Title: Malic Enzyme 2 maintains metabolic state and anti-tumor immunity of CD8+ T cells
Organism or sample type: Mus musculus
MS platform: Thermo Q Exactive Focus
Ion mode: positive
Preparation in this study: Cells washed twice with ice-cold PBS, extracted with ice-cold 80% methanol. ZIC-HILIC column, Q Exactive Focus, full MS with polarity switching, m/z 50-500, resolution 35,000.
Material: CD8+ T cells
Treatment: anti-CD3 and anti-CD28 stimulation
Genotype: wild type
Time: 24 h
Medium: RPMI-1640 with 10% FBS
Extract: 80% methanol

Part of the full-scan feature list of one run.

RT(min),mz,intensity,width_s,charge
12.27,203.052,2.7e7,32,1
12.28,116.071,3.9e7,11,1
12.28,70.065,2.8e6,13,1
12.39,248.149,4.4e6,8,1
12.40,240.095,1.7e7,8,1
12.40,140.002,5.0e6,19,-
12.50,140.002,5.9e6,3,-
12.60,140.002,6.0e6,10,-
12.77,140.002,6.0e6,7,-
12.80,74.096,2.5e6,6,-
12.94,160.108,3.4e6,13,1
13.05,181.028,3.0e6,11,-
13.17,74.096,3.4e6,13,-
13.20,140.002,7.5e6,14,-
13.33,140.002,8.8e6,8,-
13.33,181.028,3.5e6,5,-
13.39,132.066,3.9e6,16,-
13.43,132.077,5.5e6,14,-
13.43,330.073,3.5e6,31,-
13.46,308.091,1.3e7,36,-
13.48,132.066,7.2e6,5,-
13.50,140.002,1.2e7,8,-
13.52,148.060,6.2e6,41,-
13.58,158.012,3.4e6,75,-
13.60,140.002,1.6e7,6,-
13.65,162.112,1.2e8,7,1
13.65,163.116,9.9e6,7,1
13.65,103.039,2.7e6,7,-
13.67,140.002,1.6e7,4,-
13.67,181.028,5.7e6,18,-
13.67,74.096,4.0e6,9,-
13.69,98.975,2.6e6,26,-
13.72,158.012,4.0e6,41,1
13.74,181.028,6.0e6,7,-
13.83,147.076,6.7e6,8,-
13.83,74.096,4.1e6,24,-
13.83,90.055,2.5e6,5,-
13.83,98.975,2.5e6,44,-
13.85,130.050,8.7e6,7,-
13.90,169.058,9.5e6,8,1
13.90,191.040,2.5e6,10,1
13.92,130.050,4.4e7,4,-
13.92,102.055,4.3e6,4,-
13.92,104.070,3.3e6,4,-
13.92,133.061,2.7e6,8,-
13.92,192.024,2.4e6,6,-
13.94,148.060,8.7e7,6,1
13.94,147.076,3.6e7,7,1
13.94,84.044,1.7e7,6,1
13.94,229.154,4.0e6,7,1
13.94,333.060,2.6e6,6,-
13.94,352.055,2.6e6,6,-
13.94,131.053,2.4e6,7,1
13.96,308.091,9.4e7,6,1
13.96,130.050,2.9e7,5,-
13.96,330.073,1.9e7,6,1
13.98,346.047,1.2e7,8,1
13.98,185.032,5.6e6,7,1
13.98,368.029,2.5e6,6,1
14.00,133.061,6.0e6,8,1
14.00,200.023,2.4e6,68,-
14.02,134.045,8.6e6,4,-
14.04,146.117,1.4e7,7,-
14.07,134.045,1.3e7,7,-
14.07,136.940,1.0e7,6,-
14.07,241.154,2.7e6,7,1
14.07,88.039,2.5e6,10,-
14.09,258.110,5.8e7,7,1
14.09,280.092,4.0e6,7,-
14.12,296.066,3.6e7,7,1
14.12,176.875,1.4e7,6,-
14.12,209.956,5.2e6,11,-
14.14,247.912,2.7e6,13,1
14.16,160.133,2.0e7,7,1
14.16,94.929,1.5e7,10,-
14.16,216.063,3.7e6,7,-
14.18,136.940,3.5e7,4,-
14.18,140.002,1.1e7,10,-
14.18,234.917,8.3e6,7,-
14.18,178.873,6.6e6,7,-
14.18,306.075,4.5e6,7,1
14.18,361.057,3.8e6,6,1
14.18,254.019,2.6e6,7,-
14.18,177.033,2.5e6,7,-
14.21,608.088,2.5e6,6,1
14.23,96.928,2.6e6,4,-
14.25,136.940,5.7e7,4,-
14.28,94.929,2.3e7,4,-
14.28,212.842,1.2e7,6,-
14.28,174.886,4.7e6,6,-
14.28,268.808,3.0e6,6,-
14.28,214.840,2.6e6,6,-
14.30,138.938,9.4e6,12,1
14.30,236.915,4.1e6,11,-
14.30,294.929,3.4e6,16,1
14.32,136.940,6.0e7,8,-
14.32,234.917,1.9e7,10,-
14.32,178.873,1.4e7,11,-
14.32,332.894,6.3e6,8,1
14.32,96.928,3.7e6,5,-
14.32,218.943,3.5e6,19,-
14.32,314.787,3.1e6,12,-
14.37,160.901,7.3e6,22,-
14.39,140.002,1.1e7,7,-
14.39,356.075,3.1e6,7,-
14.39,702.072,2.7e6,7,1
14.41,664.116,8.3e6,7,1
14.41,181.028,4.0e6,13,-
14.43,340.081,6.7e6,7,1
14.43,158.012,2.9e6,12,-
14.45,74.096,3.3e6,14,1
14.48,322.070,3.9e6,5,1
14.50,104.992,9.0e6,4,-
14.50,447.067,3.0e6,5,-
14.52,180.904,6.4e6,5,-
14.52,158.922,4.7e6,7,-
14.54,278.881,6.6e6,7,-
14.54,398.839,5.0e6,6,-
14.54,300.862,2.7e6,10,-
14.56,360.883,6.1e6,7,-
14.56,120.966,4.7e6,8,-
14.56,338.901,3.9e6,6,-
14.56,458.860,3.6e6,6,-
14.58,262.907,9.6e7,8,-
14.58,382.865,4.8e7,8,-
14.58,502.824,1.9e7,7,-
14.58,240.925,1.5e7,7,-
14.58,622.783,1.0e7,7,-
14.58,480.842,7.5e6,6,-
14.58,600.801,6.9e6,7,-
14.58,742.742,5.4e6,5,1
14.58,124.937,3.3e6,16,-
14.58,862.700,2.4e6,7,-
14.60,142.948,1.1e8,8,-
14.60,404.847,2.6e7,8,-
14.60,524.806,1.1e7,7,-
14.60,244.896,6.1e6,9,-
14.60,644.765,4.8e6,7,-
14.60,666.747,3.4e6,6,-
14.60,764.723,3.2e6,6,-
14.60,428.036,2.6e6,7,-
14.62,284.889,5.5e7,7,-
14.62,306.870,3.1e7,8,-
14.62,426.829,1.7e7,7,-
14.62,546.788,7.3e6,6,-
14.62,568.770,5.0e6,7,-
14.62,180.904,4.6e6,6,-
14.62,590.752,2.6e6,6,-
14.62,288.860,2.6e6,10,-
14.64,104.992,1.8e8,3,-
14.64,164.930,1.5e8,13,-
14.64,186.912,2.3e7,15,-
14.64,388.873,2.1e7,8,-
14.64,366.891,1.2e7,8,-
14.64,448.811,1.1e7,6,-
14.64,328.852,9.3e6,7,-
14.64,226.904,8.5e6,9,-
14.64,470.793,4.6e6,6,-
14.64,635.141,4.6e6,6,-
14.64,613.159,4.0e6,6,-
14.64,530.814,3.9e6,6,-
14.64,657.123,3.8e6,6,-
14.64,508.832,2.6e6,7,-
14.64,679.105,2.5e6,6,-
14.66,246.933,5.8e7,15,1
14.66,268.915,5.0e7,15,-
14.66,328.936,2.7e7,18,1
14.66,470.876,1.1e7,8,-
14.66,410.939,9.8e6,25,-
14.66,308.907,8.0e6,12,-
14.66,410.855,7.5e6,9,-
14.66,552.880,6.5e6,10,-
14.66,492.858,5.7e6,8,-
14.66,204.922,2.8e6,10,-
14.66,612.817,2.5e6,7,-
14.68,104.992,2.3e8,5,-
14.68,390.910,5.7e6,15,-
14.68,434.900,3.8e6,13,-
14.68,634.883,3.4e6,13,-
14.68,574.861,3.1e6,9,-
14.68,374.879,2.7e6,8,-
14.70,350.918,4.7e7,21,-
14.70,472.913,3.5e6,18,-
14.70,456.882,3.3e6,9,-
14.70,336.902,2.8e6,15,-
14.72,305.949,5.7e6,6,-
14.72,142.026,4.9e6,7,-
14.72,268.988,3.2e6,6,-
14.72,538.885,3.0e6,13,-
14.74,207.972,2.8e7,8,-
14.74,185.990,2.0e7,7,1
14.74,289.975,1.6e7,8,-
14.74,371.978,1.3e7,7,-
14.74,164.008,1.1e7,7,-
14.74,453.981,7.5e6,9,-
14.74,327.931,5.9e6,6,-
14.74,329.967,4.4e6,8,-
14.74,554.916,4.3e6,18,-
14.74,516.903,4.2e6,17,-
14.74,636.920,4.1e6,24,-
